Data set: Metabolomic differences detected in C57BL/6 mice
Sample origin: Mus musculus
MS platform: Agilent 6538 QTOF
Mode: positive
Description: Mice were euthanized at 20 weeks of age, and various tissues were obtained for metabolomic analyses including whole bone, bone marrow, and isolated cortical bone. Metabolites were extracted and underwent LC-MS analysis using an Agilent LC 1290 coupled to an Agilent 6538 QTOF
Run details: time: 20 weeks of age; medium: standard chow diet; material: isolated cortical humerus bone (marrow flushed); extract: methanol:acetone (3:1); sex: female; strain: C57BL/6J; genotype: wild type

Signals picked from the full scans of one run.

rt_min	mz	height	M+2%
3.39	543.259	6.9e3	-
3.41	103.952	1.4e5	-
3.41	544.313	5.9e4	-
3.41	150.123	2.7e4	-
3.41	620.402	7.8e3	-
3.44	552.302	1.5e4	-
3.48	596.325	9.4e3	-
3.48	200.950	7.4e3	-
3.50	588.343	1.8e4	-
3.53	567.327	1.1e4	-
3.53	200.945	9.1e3	-
3.55	158.959	1.9e4	-
3.55	608.866	7.2e3	-
3.57	137.110	1.7e4	-
3.57	242.922	1.2e4	-
3.57	572.325	7.8e3	-
3.59	585.277	5.3e4	11
3.59	574.315	2.2e4	-
3.59	564.349	1.7e4	-
3.62	569.309	1.8e5	7
3.62	566.325	5.4e4	-
3.62	637.295	1.1e4	-
3.64	122.095	4.3e5	-
3.64	136.110	7.9e4	-
3.64	108.077	4.5e4	-
3.64	148.110	1.7e4	-
3.64	121.086	1.3e4	-
3.64	365.100	9.2e3	-
3.64	642.415	7.0e3	-
3.66	216.918	3.9e4	-
3.66	284.179	1.9e4	-
3.66	218.915	1.2e4	-
3.66	610.352	9.5e3	-
3.69	102.088	2.4e5	-
3.69	120.101	1.6e5	-
3.69	206.890	1.5e4	-
3.71	208.886	9.7e3	-
3.71	256.818	8.3e3	-
3.75	104.104	4.0e6	-
3.80	217.185	1.1e4	-
3.82	266.068	4.8e4	-
3.82	588.343	2.7e4	-
3.82	596.325	1.4e4	-
3.82	158.114	1.3e4	-
3.84	120.097	1.0e5	-
3.84	218.170	4.3e4	-
3.84	160.127	1.8e4	-
3.87	613.328	7.9e4	7
3.89	629.305	4.9e4	14
3.89	112.895	2.8e4	-
3.91	232.891	1.8e4	-
3.91	114.891	1.5e4	-
3.93	234.891	7.9e3	-
4.00	610.352	2.3e4	-
4.00	618.343	2.1e4	-
4.00	626.324	7.1e3	-
4.03	116.102	2.3e4	-
4.05	132.075	2.8e4	-
4.05	176.035	1.8e4	-
4.05	192.010	1.1e4	-
4.12	169.983	1.1e5	-
4.12	340.176	1.5e4	-
4.12	126.019	9.9e3	-
4.14	657.363	5.6e4	8
4.14	673.330	5.4e4	15
4.14	185.958	4.3e4	13
4.14	316.980	9.1e3	-
4.14	237.966	7.1e3	-
4.16	305.957	1.8e4	-
4.18	632.370	1.2e4	-
4.21	640.354	1.9e4	-
4.21	162.123	1.4e4	-
4.21	632.362	1.4e4	-
4.21	648.343	1.0e4	-
4.23	120.097	8.9e4	-
4.25	226.948	2.7e4	-
4.25	134.093	1.3e4	-
4.28	112.046	4.9e4	-
4.30	282.043	2.4e4	11
4.30	106.948	7.5e3	-
4.32	102.127	2.1e5	-
4.32	242.922	2.3e4	-
4.32	167.152	1.1e4	-
4.37	701.385	2.3e4	-
4.37	362.189	1.9e4	-
4.39	717.353	5.6e4	16
4.39	201.928	2.4e4	-
4.39	258.896	1.5e4	-
4.39	662.366	1.4e4	-
4.39	670.356	1.4e4	-
4.39	121.086	1.2e4	-
4.39	321.928	1.2e4	-
4.41	122.923	2.6e4	-
4.43	274.870	7.1e3	-
4.46	104.211	2.3e4	-
4.46	158.114	1.4e4	-
4.46	217.185	1.2e4	-
4.46	328.009	1.2e4	-
4.46	101.058	9.9e3	-
4.46	312.033	8.7e3	-
